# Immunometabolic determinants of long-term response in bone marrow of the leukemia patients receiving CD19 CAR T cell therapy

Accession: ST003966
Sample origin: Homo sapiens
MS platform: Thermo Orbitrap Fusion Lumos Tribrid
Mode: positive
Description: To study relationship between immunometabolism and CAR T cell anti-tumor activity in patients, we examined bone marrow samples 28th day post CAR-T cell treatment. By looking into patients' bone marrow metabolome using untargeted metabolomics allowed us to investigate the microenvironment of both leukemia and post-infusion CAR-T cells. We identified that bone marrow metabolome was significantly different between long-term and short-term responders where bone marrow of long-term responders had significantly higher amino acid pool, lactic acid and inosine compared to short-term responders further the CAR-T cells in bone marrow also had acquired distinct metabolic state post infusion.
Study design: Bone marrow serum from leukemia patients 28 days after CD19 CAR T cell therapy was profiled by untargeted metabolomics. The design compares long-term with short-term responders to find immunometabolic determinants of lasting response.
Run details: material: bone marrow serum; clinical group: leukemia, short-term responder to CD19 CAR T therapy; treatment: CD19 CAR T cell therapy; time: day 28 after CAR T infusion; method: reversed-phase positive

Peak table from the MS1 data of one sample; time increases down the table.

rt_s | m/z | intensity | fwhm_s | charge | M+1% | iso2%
2 | 182.9853 | 3.3e6 | 9 | 1 | 5 | -
2 | 159.9691 | 3.1e6 | 3 | - | - | -
2 | 295.8971 | 1.0e6 | 4 | 1 | 12 | -
2 | 111.9683 | 9.9e5 | 4 | - | - | -
2 | 131.9742 | 7.9e5 | 4 | - | - | -
2 | 161.0028 | 7.8e5 | 3 | - | - | -
2 | 142.9620 | 7.4e5 | 3 | 1 | 14 | -
3 | 158.0029 | 4.4e6 | 30 | 1 | 5 | -
3 | 116.9661 | 3.7e6 | 17 | - | - | -
3 | 268.2456 | 2.7e6 | 12 | 1 | 16 | -
3 | 190.9931 | 2.5e6 | 21 | - | - | -
3 | 217.9596 | 1.6e6 | 46 | - | - | -
3 | 149.9665 | 1.1e6 | 27 | - | - | -
3 | 153.1274 | 9.5e5 | 52 | - | - | -
3 | 165.9822 | 9.3e5 | 12 | - | - | -
4 | 167.9771 | 5.2e6 | 45 | - | - | -
4 | 137.9869 | 3.1e6 | 47 | 1 | 3 | -
4 | 138.9861 | 2.7e6 | 17 | - | - | -
4 | 140.9820 | 2.5e6 | 6 | 1 | 9 | 9
4 | 153.9978 | 1.3e6 | 8 | - | - | -
4 | 125.9862 | 1.1e6 | 3 | - | - | -
4 | 120.0235 | 7.6e5 | 3 | - | - | -
8 | 126.1364 | 7.7e5 | 7 | - | - | -
8 | 145.0495 | 7.1e5 | 7 | - | - | -
9 | 113.9638 | 5.0e6 | 3 | - | - | -
9 | 125.9862 | 1.4e6 | 9 | - | - | -
13 | 140.9820 | 2.2e6 | 7 | - | - | -
13 | 120.0235 | 8.8e5 | 7 | - | - | -
14 | 126.1364 | 8.2e5 | 5 | - | - | -
15 | 130.0079 | 1.6e6 | 13 | - | - | -
15 | 125.9862 | 1.4e6 | 5 | - | - | -
18 | 140.9820 | 2.2e6 | 8 | - | - | -
18 | 126.1364 | 7.4e5 | 3 | - | - | -
20 | 130.0079 | 1.6e6 | 6 | - | - | -
22 | 141.9586 | 5.5e6 | 5 | - | - | -
22 | 138.9861 | 2.5e6 | 15 | - | - | -
22 | 130.0079 | 1.6e6 | 3 | - | - | -
22 | 120.0236 | 9.3e5 | 5 | - | - | -
24 | 120.0235 | 7.9e5 | 2 | - | - | -
24 | 126.1364 | 7.8e5 | 7 | - | - | -
25 | 130.0079 | 1.5e6 | 3 | - | - | -
27 | 145.0495 | 7.7e5 | 19 | - | - | -
27 | 120.0235 | 8.1e5 | 7 | - | - | -
28 | 140.9820 | 2.1e6 | 6 | - | - | -
28 | 126.1364 | 8.3e5 | 5 | - | - | -
30 | 141.9586 | 5.8e6 | 10 | - | - | -
30 | 235.1807 | 1.8e6 | 49 | - | - | -
30 | 130.0079 | 1.6e6 | 5 | - | - | -
30 | 145.0495 | 7.8e5 | 3 | - | - | -
32 | 125.9862 | 1.8e6 | 15 | - | - | -
33 | 158.0029 | 2.7e6 | 14 | - | - | -
33 | 141.9587 | 5.5e6 | 3 | - | - | -
33 | 130.0079 | 1.4e6 | 5 | - | - | -
33 | 128.0192 | 7.4e5 | 6 | - | - | -
34 | 125.9862 | 1.6e6 | 5 | - | - | -
35 | 140.9820 | 2.0e6 | 6 | - | - | -
35 | 145.0495 | 9.5e5 | 11 | - | - | -
36 | 135.9454 | 8.2e5 | 9 | - | - | -
36 | 128.0192 | 6.7e5 | 4 | - | - | -
39 | 126.1364 | 8.8e5 | 13 | - | - | -
39 | 195.1227 | 1.7e6 | 47 | - | - | -
40 | 120.0235 | 7.1e5 | 2 | - | - | -
42 | 140.9819 | 1.9e6 | 2 | - | - | -
42 | 130.0079 | 1.4e6 | 7 | - | - | -
44 | 145.0495 | 8.9e5 | 12 | - | - | -
44 | 120.0236 | 7.1e5 | 3 | - | - | -
45 | 355.0700 | 5.2e6 | 29 | 1 | 29 | 17
45 | 135.9454 | 9.0e5 | 8 | - | - | -
45 | 126.1364 | 7.6e5 | 10 | - | - | -
45 | 224.8991 | 6.8e5 | 41 | - | - | -
46 | 144.9611 | 9.3e5 | 25 | - | - | -
47 | 116.9661 | 5.8e6 | 32 | - | - | -
47 | 141.9586 | 5.5e6 | 5 | - | - | -
47 | 102.9702 | 1.6e6 | 2 | - | - | -
48 | 151.0352 | 5.4e6 | 2 | - | - | -
48 | 130.0166 | 1.7e6 | 2 | - | - | -
48 | 111.0091 | 1.2e6 | 2 | - | - | -
48 | 120.9806 | 1.2e6 | 2 | - | - | -
48 | 144.9920 | 1.7e6 | 2 | - | - | -
48 | 140.0018 | 9.8e5 | 2 | - | - | -
48 | 123.0402 | 8.4e5 | 2 | - | - | -
48 | 132.9980 | 8.0e5 | 2 | - | - | -
48 | 146.0296 | 6.9e5 | 2 | - | - | -
49 | 130.9653 | 2.8e6 | 2 | - | - | -
50 | 100.0243 | 1.3e6 | 4 | - | - | -
50 | 123.0403 | 9.4e5 | 3 | - | - | -
50 | 130.0167 | 5.7e6 | 6 | 1 | 3 | -
50 | 120.9808 | 4.0e6 | 3 | - | - | -
50 | 129.9790 | 3.5e6 | 4 | - | - | -
50 | 144.9920 | 2.2e6 | 5 | - | - | -
50 | 156.0142 | 1.5e6 | 6 | - | - | -
50 | 137.9868 | 1.3e6 | 5 | - | - | -
50 | 251.9296 | 1.1e6 | 6 | - | - | -
50 | 223.9891 | 9.1e5 | 5 | 1 | 27 | 25
50 | 352.8783 | 8.2e5 | 6 | - | - | -
50 | 162.0073 | 8.1e5 | 6 | - | - | -
51 | 129.0199 | 4.6e6 | 4 | 1 | 9 | 4
51 | 236.9212 | 7.5e5 | 6 | - | - | -
51 | 132.9981 | 1.6e6 | 3 | 1 | 13 | 20
51 | 140.9820 | 1.1e6 | 3 | - | - | -
52 | 130.9652 | 3.8e6 | 5 | - | - | -
52 | 171.9917 | 3.2e6 | 6 | - | - | -
52 | 279.9244 | 2.7e6 | 6 | - | - | -
52 | 105.0032 | 2.4e6 | 6 | 1 | 13 | 19
52 | 234.9613 | 2.4e6 | 6 | 1 | 16 | 16
52 | 368.8557 | 2.3e6 | 6 | - | - | -
52 | 257.9772 | 2.1e6 | 6 | 1 | 12 | 15
52 | 256.9085 | 2.0e6 | 6 | - | - | -
52 | 228.9137 | 1.7e6 | 7 | - | - | -
52 | 140.0019 | 1.5e6 | 5 | - | - | -
52 | 100.0243 | 1.3e6 | 3 | - | - | -
52 | 241.9997 | 1.2e6 | 5 | 1 | 24 | 27
52 | 210.9030 | 1.1e6 | 6 | - | - | -
52 | 146.0298 | 1.0e6 | 5 | - | - | -
52 | 112.9784 | 1.0e6 | 6 | - | - | -
52 | 128.9507 | 8.9e5 | 3 | - | - | -
52 | 218.9837 | 8.5e5 | 5 | - | - | -
52 | 106.9631 | 7.6e5 | 5 | - | - | -
52 | 147.9897 | 7.6e5 | 6 | - | - | -
52 | 218.9105 | 7.5e5 | 6 | - | - | -
52 | 116.9858 | 7.5e5 | 6 | - | - | -
52 | 230.9096 | 7.4e5 | 6 | - | - | -
52 | 498.8137 | 6.8e5 | 5 | - | - | -
53 | 344.8754 | 4.3e6 | 5 | - | - | -
53 | 120.9808 | 4.3e6 | 3 | - | - | -
53 | 148.9758 | 3.6e6 | 6 | - | - | -
53 | 362.8861 | 3.6e6 | 6 | 1 | 7 | -
53 | 474.8332 | 2.8e6 | 5 | - | - | -
53 | 250.9388 | 2.3e6 | 6 | - | - | -
53 | 458.8558 | 1.8e6 | 5 | 1 | 22 | -
53 | 273.9548 | 1.6e6 | 6 | - | - | -
53 | 198.9400 | 1.5e6 | 6 | - | - | -
53 | 116.0703 | 1.5e6 | 2 | - | - | -
53 | 386.8662 | 1.3e6 | 6 | - | - | -
53 | 346.9085 | 1.3e6 | 6 | - | - | -
53 | 253.9253 | 1.2e6 | 6 | - | - | -
53 | 385.9019 | 1.1e6 | 6 | - | - | -
53 | 328.8980 | 1.0e6 | 6 | - | - | -
54 | 130.0862 | 5.0e6 | 8 | - | - | -
54 | 146.1652 | 7.1e5 | 6 | - | - | -
54 | 282.9051 | 5.5e6 | 3 | - | - | -
54 | 616.8249 | 2.2e6 | 2 | - | - | -
54 | 480.8502 | 2.1e6 | 2 | - | - | -
54 | 548.8376 | 2.1e6 | 2 | - | - | -
54 | 412.8631 | 1.8e6 | 3 | - | - | -
54 | 266.9275 | 1.5e6 | 3 | - | - | -
54 | 820.7861 | 1.3e6 | 2 | - | - | -
54 | 464.8727 | 1.2e6 | 2 | - | - | -
54 | 532.8601 | 1.2e6 | 2 | - | - | -
54 | 396.8855 | 8.9e5 | 3 | - | - | -
54 | 300.9159 | 8.2e5 | 2 | - | - | -
55 | 418.8801 | 5.9e6 | 3 | - | - | -
55 | 486.8673 | 5.4e6 | 3 | - | - | -
55 | 690.8293 | 5.1e6 | 3 | - | - | -
55 | 554.8546 | 4.9e6 | 2 | - | - | -
55 | 622.8422 | 4.7e6 | 3 | - | - | -
55 | 758.8166 | 4.1e6 | 3 | - | - | -
55 | 152.9471 | 3.6e6 | 4 | - | - | -
55 | 826.8042 | 3.5e6 | 3 | - | - | -
55 | 334.9150 | 2.4e6 | 3 | - | - | -
55 | 470.8896 | 2.4e6 | 3 | - | - | -
55 | 402.9025 | 2.3e6 | 3 | - | - | -
55 | 606.8647 | 2.2e6 | 3 | - | - | -
55 | 204.9570 | 2.1e6 | 4 | - | - | -
55 | 538.8771 | 1.9e6 | 3 | - | - | -
55 | 668.8355 | 1.3e6 | 2 | - | - | -
55 | 736.8216 | 1.2e6 | 2 | - | - | -
55 | 727.8314 | 9.6e5 | 2 | - | - | -
55 | 625.8507 | 8.3e5 | 2 | - | - | -
55 | 389.0220 | 7.4e5 | 3 | - | - | -
55 | 272.9445 | 4.1e6 | 4 | 1 | 14 | 15
55 | 894.7908 | 2.4e6 | 2 | - | - | -
55 | 742.8386 | 2.3e6 | 3 | 1 | 32 | -
55 | 730.8403 | 2.2e6 | 3 | - | - | -
55 | 674.8514 | 2.1e6 | 4 | - | - | -
55 | 662.8530 | 2.0e6 | 3 | - | - | -
55 | 810.8256 | 1.9e6 | 3 | - | - | -
55 | 798.8275 | 1.8e6 | 3 | - | - | -
55 | 304.8961 | 1.8e6 | 4 | - | - | -
55 | 878.8129 | 1.6e6 | 3 | - | - | -
55 | 594.8656 | 1.6e6 | 3 | - | - | -
55 | 440.8708 | 1.5e6 | 4 | - | - | -
55 | 962.7786 | 1.4e6 | 2 | - | - | -
55 | 780.8074 | 1.4e6 | 4 | - | - | -
55 | 946.7999 | 1.2e6 | 4 | - | - | -
55 | 892.8197 | 1.2e6 | 2 | - | - | -
55 | 738.8289 | 1.1e6 | 3 | - | - | -
55 | 806.8164 | 1.1e6 | 3 | - | - | -
55 | 790.8392 | 1.0e6 | 3 | - | - | -
55 | 688.8580 | 1.0e6 | 3 | - | - | -
55 | 576.8457 | 9.8e5 | 3 | - | - | -
55 | 824.8322 | 9.2e5 | 2 | - | - | -
55 | 670.8416 | 8.7e5 | 3 | - | - | -
55 | 1014.7866 | 8.4e5 | 3 | - | - | -
55 | 602.8550 | 8.0e5 | 2 | - | - | -
55 | 942.7900 | 7.3e5 | 3 | - | - | -
56 | 340.9319 | 2.4e6 | 4 | - | - | -
56 | 866.8146 | 1.9e6 | 2 | - | - | -
56 | 934.8048 | 1.5e6 | 5 | - | - | -
56 | 508.8581 | 1.4e6 | 3 | - | - | -
56 | 644.8332 | 1.3e6 | 4 | - | - | -
56 | 722.8519 | 1.3e6 | 2 | - | - | -
56 | 632.3690 | 1.2e6 | 3 | - | - | -
56 | 756.8454 | 1.1e6 | 2 | - | - | -
56 | 874.8032 | 1.0e6 | 3 | - | - | -
56 | 858.8256 | 1.0e6 | 2 | 1 | 65 | -
56 | 848.7943 | 9.3e5 | 3 | - | - | -
56 | 372.8832 | 8.1e5 | 3 | - | - | -
56 | 620.8704 | 6.8e5 | 2 | - | - | -
56 | 631.8676 | 5.0e6 | 3 | - | - | -
56 | 733.8488 | 4.7e6 | 4 | 1 | 21 | -
56 | 665.8614 | 4.6e6 | 4 | 1 | 15 | -
56 | 767.8421 | 4.3e6 | 3 | 1 | 22 | -
56 | 968.7956 | 4.0e6 | 4 | - | - | -
56 | 597.8741 | 3.9e6 | 4 | - | - | -
56 | 408.9196 | 3.3e6 | 4 | 1 | 23 | 13
56 | 680.8691 | 3.2e6 | 4 | 1 | 31 | 18
56 | 612.8816 | 3.1e6 | 4 | 1 | 24 | -
56 | 476.9067 | 2.7e6 | 4 | 1 | 24 | -
56 | 544.8944 | 2.6e6 | 4 | - | - | -
56 | 1039.7911 | 2.3e6 | 3 | 1 | 42 | -
56 | 673.8485 | 2.2e6 | 4 | - | - | -
56 | 1036.7825 | 2.0e6 | 4 | - | - | -
56 | 911.8036 | 1.8e6 | 3 | - | - | -
56 | 666.3632 | 1.6e6 | 3 | 2 | 44 | -
56 | 700.3567 | 1.5e6 | 3 | 2 | 55 | -
56 | 793.8475 | 1.5e6 | 3 | - | - | -
56 | 657.8726 | 1.5e6 | 4 | - | - | -
56 | 929.8221 | 1.4e6 | 4 | - | - | -
56 | 605.8613 | 1.4e6 | 3 | - | - | -
56 | 802.3371 | 1.3e6 | 3 | 2 | 92 | -
56 | 712.8202 | 1.2e6 | 4 | - | - | -
56 | 1104.7694 | 1.2e6 | 4 | - | - | -
56 | 623.8787 | 1.1e6 | 3 | - | - | -
56 | 938.3119 | 1.0e6 | 3 | - | - | -
56 | 1040.2931 | 8.3e5 | 3 | 2 | 116 | -
56 | 916.7818 | 8.1e5 | 3 | - | - | -
56 | 598.3757 | 7.7e5 | 3 | - | - | -
56 | 766.8357 | 7.0e5 | 3 | - | - | -
57 | 869.8227 | 4.6e6 | 4 | 1 | 17 | -
57 | 801.8357 | 4.2e6 | 4 | 1 | 28 | -
57 | 835.8298 | 3.7e6 | 4 | 1 | 26 | -
57 | 903.8166 | 3.6e6 | 4 | 1 | 26 | -
57 | 971.8038 | 3.2e6 | 3 | 1 | 29 | -
57 | 937.8100 | 3.1e6 | 4 | - | - | -
57 | 748.8561 | 3.0e6 | 3 | 1 | 34 | -
57 | 816.8440 | 2.9e6 | 4 | 1 | 23 | -
57 | 1005.7975 | 2.7e6 | 3 | - | - | -
57 | 707.8418 | 2.7e6 | 3 | - | - | -
57 | 884.8307 | 2.7e6 | 4 | 1 | 28 | -
57 | 1073.7847 | 2.6e6 | 3 | - | - | -
57 | 843.8159 | 2.5e6 | 3 | - | - | -
57 | 313.0361 | 2.1e6 | 5 | - | - | -
57 | 775.8290 | 2.1e6 | 3 | - | - | -
57 | 741.8359 | 2.0e6 | 4 | - | - | -
57 | 1107.7787 | 2.0e6 | 3 | 1 | 48 | -
57 | 952.8184 | 2.0e6 | 3 | - | - | -
57 | 691.8664 | 2.0e6 | 3 | - | - | -
57 | 809.8230 | 1.9e6 | 4 | - | - | -
57 | 563.8802 | 1.8e6 | 3 | - | - | -
57 | 639.8546 | 1.8e6 | 3 | - | - | -
57 | 861.8344 | 1.8e6 | 3 | - | - | -
57 | 979.7910 | 1.7e6 | 4 | - | - | -
57 | 836.3306 | 1.7e6 | 3 | 2 | 58 | -
57 | 725.8600 | 1.6e6 | 3 | 1 | 47 | -
57 | 734.3502 | 1.5e6 | 3 | 2 | 64 | -
57 | 768.3437 | 1.5e6 | 4 | 2 | 60 | -
57 | 945.7975 | 1.5e6 | 3 | - | - | -
57 | 1175.7648 | 1.5e6 | 4 | 1 | 51 | -
57 | 904.3179 | 1.5e6 | 4 | 2 | 64 | -
57 | 1013.7838 | 1.4e6 | 4 | - | - | -
57 | 827.8409 | 1.4e6 | 4 | - | - | -
57 | 759.8537 | 1.3e6 | 4 | - | - | -
57 | 895.8282 | 1.2e6 | 3 | - | - | -
57 | 972.3052 | 1.1e6 | 4 | 2 | 81 | -
57 | 1209.7586 | 1.1e6 | 2 | - | - | -
57 | 1047.7792 | 1.1e6 | 2 | - | - | -
57 | 1074.2856 | 1.1e6 | 2 | - | - | -
57 | 1006.2989 | 9.4e5 | 2 | - | - | -
57 | 995.8036 | 9.1e5 | 2 | - | - | -
57 | 963.8156 | 7.3e5 | 2 | - | - | -
58 | 393.0834 | 2.7e6 | 7 | 1 | 36 | -
58 | 877.8099 | 1.7e6 | 4 | - | - | -
58 | 584.9858 | 1.6e6 | 5 | - | - | -
58 | 1020.8059 | 1.1e6 | 4 | - | - | -
58 | 870.3242 | 1.1e6 | 4 | 2 | 71 | -
58 | 1141.7717 | 1.0e6 | 3 | - | - | -
58 | 381.0232 | 9.4e5 | 4 | - | - | -
58 | 261.1309 | 9.2e5 | 10 | - | - | -
58 | 257.1625 | 8.3e5 | 6 | - | - | -
58 | 1081.7708 | 7.3e5 | 2 | - | - | -
58 | 1277.7469 | 7.3e5 | 3 | - | - | -
58 | 177.0611 | 4.0e6 | 6 | - | - | -
58 | 116.0706 | 3.4e6 | 5 | - | - | -
58 | 133.0971 | 3.2e6 | 5 | - | - | -
58 | 666.9890 | 2.3e6 | 5 | - | - | -
58 | 802.9636 | 1.9e6 | 5 | - | - | -
58 | 463.0266 | 1.8e6 | 5 | - | - | -
58 | 820.9004 | 1.6e6 | 3 | - | - | -
58 | 567.3906 | 1.6e6 | 5 | - | - | -
58 | 616.9385 | 1.5e6 | 4 | - | - | -
58 | 135.0028 | 1.1e6 | 7 | - | - | -
58 | 115.0866 | 1.1e6 | 3 | - | - | -
58 | 881.8788 | 9.6e5 | 3 | - | - | -
58 | 413.2665 | 8.7e5 | 6 | - | - | -
58 | 938.9376 | 8.5e5 | 4 | - | - | -
59 | 191.0768 | 5.7e6 | 6 | - | - | -
59 | 155.0791 | 4.3e6 | 5 | - | - | -
59 | 1246.7616 | 3.9e6 | 3 | 1 | 24 | -
59 | 1043.3016 | 3.8e6 | 3 | 2 | 108 | -
59 | 1152.7675 | 3.5e6 | 4 | - | - | -
59 | 1314.7479 | 2.7e6 | 3 | - | - | -
59 | 1020.1377 | 2.7e6 | 3 | - | - | -
59 | 1017.2952 | 2.6e6 | 3 | 2 | 64 | -
59 | 1051.2881 | 2.4e6 | 3 | 2 | 73 | -
59 | 599.0014 | 2.3e6 | 5 | - | - | -
59 | 609.3708 | 2.1e6 | 4 | 2 | 85 | -
59 | 1348.7407 | 2.1e6 | 3 | - | - | -
59 | 516.9981 | 2.0e6 | 5 | - | - | -
59 | 997.4748 | 1.9e6 | 3 | 3 | 90 | -
59 | 1179.2752 | 1.9e6 | 3 | 2 | 79 | -
59 | 952.1495 | 1.8e6 | 3 | - | - | -
59 | 720.9602 | 1.8e6 | 4 | - | - | -
59 | 1213.2691 | 1.7e6 | 3 | - | - | -
59 | 1065.7960 | 1.7e6 | 3 | - | - | -
59 | 532.8951 | 1.7e6 | 3 | - | - | -
59 | 752.9129 | 1.6e6 | 3 | - | - | -
59 | 677.9180 | 1.6e6 | 4 | - | - | -
59 | 788.9474 | 1.6e6 | 3 | - | - | -
59 | 652.9732 | 1.5e6 | 4 | - | - | -
59 | 1020.4717 | 1.4e6 | 2 | - | - | -
59 | 1247.2647 | 1.4e6 | 3 | - | - | -
59 | 870.9506 | 1.3e6 | 5 | - | - | -
59 | 745.9057 | 1.2e6 | 3 | - | - | -
59 | 1133.7845 | 1.2e6 | 3 | - | - | -
59 | 1153.2685 | 1.2e6 | 3 | - | - | -
59 | 1071.1213 | 1.2e6 | 2 | - | - | -
59 | 449.0110 | 1.1e6 | 6 | - | - | -
59 | 1088.7928 | 1.1e6 | 4 | - | - | -
59 | 609.9310 | 1.0e6 | 5 | - | - | -
59 | 472.9020 | 1.0e6 | 4 | - | - | -
59 | 1024.8610 | 9.8e5 | 3 | - | - | -
59 | 1212.0861 | 9.0e5 | 2 | - | - | -
59 | 655.8703 | 8.0e5 | 4 | - | - | -
59 | 1144.7796 | 6.0e6 | 3 | 1 | 18 | -
59 | 1050.7866 | 5.9e6 | 3 | 1 | 29 | -
59 | 941.3205 | 5.5e6 | 3 | 2 | 59 | -
59 | 635.3779 | 5.4e6 | 4 | - | - | -
59 | 813.3335 | 4.7e6 | 3 | 2 | 77 | -
59 | 888.8060 | 4.7e6 | 3 | 1 | 22 | -
59 | 1118.7740 | 4.6e6 | 3 | - | - | -
59 | 574.8755 | 4.6e6 | 4 | 1 | 17 | -
59 | 1009.3083 | 4.4e6 | 3 | - | - | -
59 | 779.3395 | 4.4e6 | 3 | 2 | 73 | -
59 | 711.3521 | 4.3e6 | 3 | 2 | 79 | -
59 | 820.8187 | 4.2e6 | 3 | - | - | -
59 | 847.3264 | 4.1e6 | 3 | 2 | 72 | -
59 | 881.3203 | 3.7e6 | 3 | 2 | 82 | -
59 | 1212.7674 | 3.7e6 | 3 | - | - | -
59 | 1077.2952 | 3.6e6 | 3 | - | - | -
59 | 915.3142 | 3.6e6 | 4 | 2 | 73 | -
59 | 949.3073 | 3.6e6 | 3 | 2 | 74 | -
59 | 956.7928 | 3.1e6 | 3 | - | - | -
59 | 1111.2890 | 2.9e6 | 3 | 2 | 85 | -
59 | 531.0137 | 2.9e6 | 5 | - | - | -
59 | 983.3010 | 2.9e6 | 3 | 2 | 85 | -
59 | 1186.7601 | 2.8e6 | 3 | - | - | -
59 | 1126.7609 | 2.7e6 | 3 | - | - | -
59 | 1254.7488 | 2.5e6 | 3 | - | - | -
59 | 1002.7971 | 2.4e6 | 5 | - | - | -
59 | 1116.1119 | 2.4e6 | 4 | - | - | -
59 | 1093.4491 | 2.3e6 | 2 | - | - | -
59 | 1280.7543 | 2.3e6 | 3 | - | - | -
59 | 1145.2820 | 2.3e6 | 3 | - | - | -
59 | 173.0785 | 2.3e6 | 9 | - | - | -
59 | 1065.4624 | 2.2e6 | 3 | - | - | -
59 | 734.9763 | 2.1e6 | 5 | - | - | -
59 | 1048.1242 | 2.1e6 | 3 | - | - | -
59 | 1194.7488 | 2.0e6 | 3 | - | - | -
59 | 1288.7430 | 1.9e6 | 3 | - | - | -
59 | 1092.7676 | 1.9e6 | 3 | 1 | 73 | -
59 | 922.8820 | 1.7e6 | 3 | - | - | -
59 | 684.9263 | 1.6e6 | 4 | - | - | -
59 | 1138.7733 | 1.6e6 | 3 | - | - | -
59 | 1088.4601 | 1.5e6 | 2 | - | - | -
59 | 787.3264 | 1.4e6 | 3 | - | - | -
59 | 779.8995 | 1.3e6 | 4 | - | - | -
59 | 821.3209 | 1.2e6 | 3 | - | - | -
59 | 847.8857 | 1.2e6 | 4 | - | - | -
59 | 915.8726 | 1.2e6 | 3 | - | - | -
59 | 990.8701 | 1.1e6 | 2 | - | - | -
59 | 100.7583 | 1.1e6 | 3 | - | - | -
59 | 949.8673 | 1.1e6 | 3 | - | - | -
59 | 129.0522 | 9.3e5 | 7 | - | - | -
59 | 856.9346 | 8.9e5 | 4 | - | - | -
59 | 992.7886 | 8.0e5 | 6 | - | - | -
59 | 175.0674 | 7.3e5 | 8 | - | - | -
60 | 752.8311 | 5.9e6 | 3 | - | - | -
60 | 1084.7805 | 5.6e6 | 3 | - | - | -
60 | 1058.7737 | 5.0e6 | 3 | - | - | -
